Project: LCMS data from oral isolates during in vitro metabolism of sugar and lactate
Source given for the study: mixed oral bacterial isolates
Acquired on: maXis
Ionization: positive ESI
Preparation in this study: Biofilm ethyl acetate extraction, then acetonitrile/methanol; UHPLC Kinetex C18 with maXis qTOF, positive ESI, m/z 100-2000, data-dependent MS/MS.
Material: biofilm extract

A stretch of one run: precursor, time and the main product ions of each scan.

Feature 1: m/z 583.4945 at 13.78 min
strong (>30%): 583.4923
medium (5-30%): 107.9674 135.0042 150.1294 181.0793 198.0946 216.9396 243.9426 270.9707 297.1740 303.1873 312.0425 362.9285 371.9034 377.9611 379.9157 441.2214 446.8829 447.9006 499.3537 536.8232 539.8707 541.3098 562.5023 580.3873 580.4279 581.4245 581.4943

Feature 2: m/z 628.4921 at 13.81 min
strong (>30%): 560.4983
medium (5-30%): 142.1189 150.1292 162.0570 165.0987 190.9227 200.9485 216.9259 270.9738 285.2640 290.1654 331.1265 337.1749 341.2001 354.8877 356.1838 359.2232 489.8852 561.4451 561.5029 562.5059 562.5477 563.5219 573.3627 625.4078 625.4199 625.4417 626.4605

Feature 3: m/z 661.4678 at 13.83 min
strong (>30%): 661.4604
medium (5-30%): 109.1035 135.0053 151.1478 155.1102 195.1045 200.9660 224.1000 239.2406 259.2123 279.2324 285.1463 314.2716 327.2305 343.9892 357.1572 359.2083 361.2404 369.1602 405.2225 467.3849 481.3824 489.3494 490.3664 598.9703 658.5169 659.4284
weak (<5%): 318.2106

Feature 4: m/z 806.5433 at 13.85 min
strong (>30%): 146.9807 184.0724 738.5459 739.5551
medium (5-30%): 135.0046 158.9632 185.0777 240.0569 244.9753 328.9389 336.9386 357.1344 377.2784 394.2391 414.2603 420.8891 507.3138 570.4638 589.4567 604.5353 623.5209 663.4351 738.6514 740.5505 742.2698 750.5233 762.5109 803.5872

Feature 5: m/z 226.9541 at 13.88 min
strong (>30%): 111.1166 126.0879 126.9654 133.9731 143.9606 143.9826 145.9378 158.9673 159.9635 166.1589 167.1789 184.2084 184.9939 186.9779 208.1715 211.1222 212.1210 225.1916

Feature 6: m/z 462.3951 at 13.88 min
strong (>30%): 462.3898
medium (5-30%): 132.9982 135.0040 150.1270 158.9657 173.1261 186.0239 200.9618 226.9514 256.9614 265.9648 294.9342 308.8547 336.9898 337.1579 391.9112 393.2125 394.0495 420.3456 421.3507 442.8066 444.3197 459.4237 460.4165
weak (<5%): 244.9754 460.3311

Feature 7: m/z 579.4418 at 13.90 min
strong (>30%): 579.4373
medium (5-30%): 107.9653 119.0838 135.0002 137.0078 158.9641 195.0975 226.9474 270.9782 294.2034 298.3618 307.9742 336.3109 355.9469 375.9413 440.9244 444.8571 494.4514 520.5739 537.3419 538.3376 538.3871 552.4314 557.5146 576.4597 576.7288 577.3962 577.4337

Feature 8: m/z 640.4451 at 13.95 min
strong (>30%): 150.1243 156.0784 252.1258 283.2588 312.2990 447.2907 640.4404
medium (5-30%): 135.0025 175.9474 200.9465 216.9248 223.1476 226.9517 248.1601 255.9416 258.0249 325.1494 352.8451 362.3020 363.3103 437.1879 496.3934 505.8616 549.7413 606.7299 637.2874 638.1618 638.4105

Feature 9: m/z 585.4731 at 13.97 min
strong (>30%): 585.4684
medium (5-30%): 135.0029 151.1282 158.9629 226.9575 243.9441 245.0004 247.1732 248.1692 250.1735 268.9660 270.9742 272.9265 298.2107 299.1566 312.9851 315.0128 315.2001 334.3646 379.9055 383.3462 434.4333 522.6100 541.4250 582.3276 582.5486 583.4279 583.4968

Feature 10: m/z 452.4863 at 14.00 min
strong (>30%): 452.4843
medium (5-30%): 132.9890 143.0742 182.0686 182.9666 218.9283 226.9511 228.2234 229.2294 232.0553 243.9392 256.9614 299.1221 341.1197 351.2393 382.2947 387.9500 409.3214 413.2686 414.9615 415.3508 446.0960 450.3135 450.3580
weak (<5%): 255.2797 317.8875

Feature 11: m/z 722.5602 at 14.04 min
strong (>30%): 722.5535
medium (5-30%): 120.9675 135.0023 135.1042 158.9632 201.0492 203.0511 226.9503 244.9846 308.3058 315.0021 379.9131 380.9534 418.9316 424.2232 449.9122 459.0551 466.9129 509.3734 536.3156 635.4093 656.4293 662.7928 685.4374 686.4247 689.4783 710.4705 719.5079

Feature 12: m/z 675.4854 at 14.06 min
strong (>30%): 675.4774
medium (5-30%): 129.9858 135.0024 181.0858 200.9504 226.9490 243.9515 267.2745 270.9757 287.0176 304.9810 335.2274 336.2265 360.1267 389.1894 390.2895 393.1886 400.9134 404.9362 419.2343 467.3553 481.3687 489.3880 517.3826 540.8884 565.4268 612.5472 673.4710

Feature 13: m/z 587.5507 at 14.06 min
strong (>30%): 585.4778 587.5458
medium (5-30%): 135.0033 136.1100 151.1330 158.9631 163.0337 167.1017 173.0815 195.1277 221.1245 228.8437 241.1527 252.9636 256.9166 316.9052 336.9258 341.8882 385.1833 450.3344 486.3506 496.8611 511.3830 515.8707 516.9380 518.9490 541.4015 585.5589

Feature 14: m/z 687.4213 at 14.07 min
strong (>30%): 109.1096 141.0673 173.0815 185.1156 195.1002 200.9560 217.0829 221.1245 225.1047 226.9494 229.2383 295.8987 348.3025 363.2531 416.8567 431.2366 435.2339 447.9135 478.2650 489.3565 519.3598 548.8918 644.4964 665.0130 684.4554 685.4358 685.5510 687.4219

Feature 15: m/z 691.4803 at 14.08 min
strong (>30%): 691.4745
medium (5-30%): 110.1035 111.1166 129.9858 135.0001 150.1257 225.1156 240.1864 240.2388 282.9558 295.2076 317.9087 405.3168 422.3030 423.3178 430.9159 435.2334 436.2379 439.3458 463.2562 489.3520 497.3745 516.9291 519.3608 520.3665 561.4164 688.4633 689.5070

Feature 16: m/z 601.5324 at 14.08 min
strong (>30%): 601.5234
medium (5-30%): 133.0303 135.0019 158.9657 174.0806 200.9552 213.9451 226.9466 235.0968 235.1284 243.9422 244.9878 255.2288 264.1933 303.2112 309.9889 311.1919 329.2061 377.2219 378.8277 396.8831 399.0826 399.9259 404.9082 409.3132 537.3113 599.3986 599.4506

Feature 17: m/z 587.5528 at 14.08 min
strong (>30%): 585.4747 587.5456
medium (5-30%): 150.1242 189.0517 203.0889 221.1127 226.9480 228.9615 250.1796 270.9670 282.2767 284.9042 299.1618 301.1687 307.1467 309.3410 310.3078 315.0144 316.2006 352.8877 387.1937 403.3519 422.8768 430.2537 450.9132 453.3888 518.4733 585.4242

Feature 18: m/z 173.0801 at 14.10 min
strong (>30%): 173.0779
medium (5-30%): 135.1078 145.0727 148.9770 158.9719 160.0995
weak (<5%): 147.1015

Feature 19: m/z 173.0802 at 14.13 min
strong (>30%): 173.0774
medium (5-30%): 135.1090 138.0956 145.0736 148.0735 158.9734 159.1028 160.1096
weak (<5%): 171.0977

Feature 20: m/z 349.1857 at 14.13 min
strong (>30%): 349.1815
medium (5-30%): 150.1293 197.9742 214.9597 254.9367 267.0050 303.1353 305.0858 308.1629 311.0063 347.3417

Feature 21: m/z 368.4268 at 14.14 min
strong (>30%): 368.4248
medium (5-30%): 91.0522 109.0994 119.0861 135.0001 159.1165 178.1347 216.9238 226.9483 234.9293 235.0819 243.9488 282.3172 313.2953 327.2208 329.2354 349.2657 366.1383

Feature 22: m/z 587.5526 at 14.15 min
strong (>30%): 585.4971 587.5466
medium (5-30%): 132.9938 151.1306 158.9634 226.9547 231.1048 247.1773 248.1927 266.1656 267.1839 272.2006 274.9261 284.8240 319.1559 384.3525 422.8846 452.8419 518.9863 534.9113 545.5874 585.4189
weak (<5%): 249.1832 315.1879 383.9079 451.3916 452.3858 453.3641

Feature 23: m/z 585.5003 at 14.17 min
strong (>30%): 585.4953
medium (5-30%): 158.9663 247.1771 248.1813 266.1746
weak (<5%): 93.0744 104.9958 129.9849 149.0947 156.9948 173.1368 226.9494 265.1830 267.1776 268.9368 299.1569 310.0032 315.0625 317.2191 354.9043 379.9152 444.2866 457.3006 537.5861 542.0414 547.3503 583.4117 583.4915

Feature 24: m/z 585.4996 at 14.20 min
strong (>30%): 585.4943
medium (5-30%): 107.0903 107.9652 134.9990 216.9219 226.9524 231.1045 247.1808 248.1810 265.9601 266.1737 267.1741 270.9718 289.1494 299.1602 311.3011 315.0041 343.0340 354.8930 359.2252 378.9134 379.9251 455.9865 493.5492 568.5695 582.8564 583.4495 583.5037

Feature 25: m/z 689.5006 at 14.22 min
strong (>30%): 689.4966
medium (5-30%): 95.0843 109.1006 158.9655 195.1039 433.2551 467.3785 489.3557 495.4035 496.4048 517.3835 619.5262 667.7782
weak (<5%): 155.1023 223.1290 236.9286 392.8816 420.8961 434.2615 473.9018 497.4212 518.3761 560.2955 587.4927 590.0811 602.0580 606.9118 687.4206

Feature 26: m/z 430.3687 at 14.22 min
strong (>30%): 226.9525 430.3644
medium (5-30%): 150.1294 158.9638 227.9514 228.9684 260.9296 295.9505 389.3236 428.2381
weak (<5%): 165.1039 173.0792 250.0132 250.1895 294.9380 362.9162 362.9693 365.1451 368.3656 390.3413 425.3396 428.4070

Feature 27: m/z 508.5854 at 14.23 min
strong (>30%): 92.9861 129.9906 132.9869 203.1942 228.2063 256.2661 256.2986 265.9589 270.3192 282.3102 302.9414 304.9746 309.9893 333.9539 381.1949 381.3347 407.2992 421.3554 422.3773 424.9621 437.8669 441.2967 489.4946 492.5476 503.5385 506.3335 506.5216 506.8396

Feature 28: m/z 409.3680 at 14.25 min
strong (>30%): 409.3662
medium (5-30%): 135.0039 142.0360 206.8988 270.9750 271.9840 273.1405 273.1734 351.3666 368.3924

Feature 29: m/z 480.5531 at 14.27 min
strong (>30%): 480.5477
medium (5-30%): 135.0074 175.9541 270.3122 274.1512 275.8938 286.2937 309.9823 343.1263 343.2213 364.8978 436.4854 439.1296 461.4510 478.2963 478.4312 478.4661
weak (<5%): 226.9518 255.2673 270.9708 477.2045 477.8220 478.7099

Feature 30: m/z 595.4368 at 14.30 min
strong (>30%): 595.4318
medium (5-30%): 107.9674 132.9891 150.1244 153.0943 158.9668 200.9563 211.0971 212.0893 218.9197 241.1870 246.0296 283.2683 311.1712 313.1931 320.8646 324.8948 354.8990 391.9116 421.3021 458.8851 520.4515 524.6551 536.5003 586.3980 592.3891 593.3569 593.4183

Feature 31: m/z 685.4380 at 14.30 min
strong (>30%): 405.2232 617.4091 619.5314 685.4359
medium (5-30%): 109.1015 129.9860 150.1248 218.9197 226.9500 233.0764 234.0805 270.9772 281.3048 324.2064 325.2105 336.9285 390.2507 419.9551 491.9367 495.4113 517.3965 551.4039 621.4462 621.5322 644.3508 647.4462 682.5749 682.6202

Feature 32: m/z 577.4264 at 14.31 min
strong (>30%): 577.4216
medium (5-30%): 135.0026 149.1288 151.1308 158.9659 241.0481 270.9773 272.9760 279.1528 280.2178 292.2169 303.1839 314.2965 315.0061 321.1999 361.2613 406.3116 421.8784 443.9344 453.1480 494.5667 520.5924 524.3453 530.2496 532.3965 575.3370 575.4084 575.4999

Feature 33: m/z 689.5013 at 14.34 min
strong (>30%): 689.4952
medium (5-30%): 195.0987 405.2253 406.2273 496.4107 517.3856 518.3977 619.5282 620.5286 621.5397 686.4249 687.5809
weak (<5%): 109.1013 119.0829 134.9997 155.1075 158.9621 173.1147 175.0406 215.0560 226.9552 384.2436 422.2506 495.3995 624.8679 651.3263 672.6729 687.5191

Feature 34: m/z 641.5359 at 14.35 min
strong (>30%): 641.5328
medium (5-30%): 135.0073 150.1269 192.0713 202.0724 217.0983 226.9554 239.9617 255.2229 265.9622 272.1679 277.1448 283.2643 312.3074 313.3025 325.2161 354.1776 355.1910 358.2077 359.2227 369.1645 464.9034 504.8792 507.7721 555.1118 580.1357 639.4168 639.5289

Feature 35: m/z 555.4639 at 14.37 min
strong (>30%): 555.4600
weak (<5%): 148.9368 149.0194 187.1495 200.9450 212.9771 216.9271 225.8941 226.9511 248.1380 257.2487 270.2798 284.9112 296.0702 296.9886 309.9927 331.2171 336.9279 349.1874 352.8863 354.8937 362.9274 420.8840 421.9190 465.4395 553.4572 553.5744 553.8600

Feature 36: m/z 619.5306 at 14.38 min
strong (>30%): 247.9357 349.9629 351.9601 393.9712 413.9789 415.9644 455.9868 457.9794 477.9877 540.0036 558.0108 619.5256
medium (5-30%): 135.0013 184.9805 185.9526 207.9834 213.2415 311.9553 316.9694 331.9478 345.9706 371.9915 397.9785 430.9314 555.4349 559.0240 616.4536 617.4676

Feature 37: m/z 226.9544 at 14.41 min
strong (>30%): 90.9762 97.0991 116.9714 117.9572 128.1410 158.9615 165.9641 166.1590 168.0731 168.1402 181.0952 182.7810 184.2038 186.0647 186.1272 211.1160 225.2156
medium (5-30%): 212.1298

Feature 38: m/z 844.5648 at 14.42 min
strong (>30%): 150.1280
medium (5-30%): 129.9905 134.0930 135.0002 151.1294 158.9645 217.1095 226.9508 243.9407 251.0872 270.9800 300.8802 329.2569 377.0522 401.9426 418.1950 419.0012 427.8425 489.0892 691.9581 709.8152 717.5913 771.5839 775.5422 775.8741 778.8816 841.6097 844.5549

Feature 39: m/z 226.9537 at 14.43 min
strong (>30%): 123.1133 124.1157 143.1671 152.1059 153.9622 157.0894 158.9655 166.1615 167.1467 170.1564 184.2070 185.1103 197.1181 209.1029 225.1370
medium (5-30%): 149.1286 208.1629 210.1171

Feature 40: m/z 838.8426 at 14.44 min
strong (>30%): 226.9500
medium (5-30%): 135.0048 150.1289 158.9646 184.0751 185.0724 217.1006 233.0083 265.9651 271.0032 294.9448 311.1288 340.9654 343.0633 362.9272 373.0976 429.3338 430.9113 498.9175 566.8822 634.8735 678.7402 768.5958 770.8541 774.5370 777.8264 833.9009 836.6028

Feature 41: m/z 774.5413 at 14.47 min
strong (>30%): 774.5353
medium (5-30%): 109.0640 135.0025 150.1319 151.1331 158.9646 161.1335 162.9957 170.9622 185.9888 186.0728 190.9309 202.0268 216.9225 225.0035 226.9497 232.9019 270.9855 362.9155 364.8937 373.9514 421.8902 482.2646 498.9045 512.3063 567.9001 771.4813 772.6209

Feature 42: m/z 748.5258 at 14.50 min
strong (>30%): 184.0724 748.5227
medium (5-30%): 107.0861 132.9936 146.0004 147.1255 150.1292 167.9811 175.1562 202.9529 227.9506 262.1749 270.9876 305.2733 410.9457 418.9481 424.9780 474.9354 478.8443 589.5492 611.5419 699.4274 706.4736 709.3872 709.4992 744.5546 746.1791 746.5217
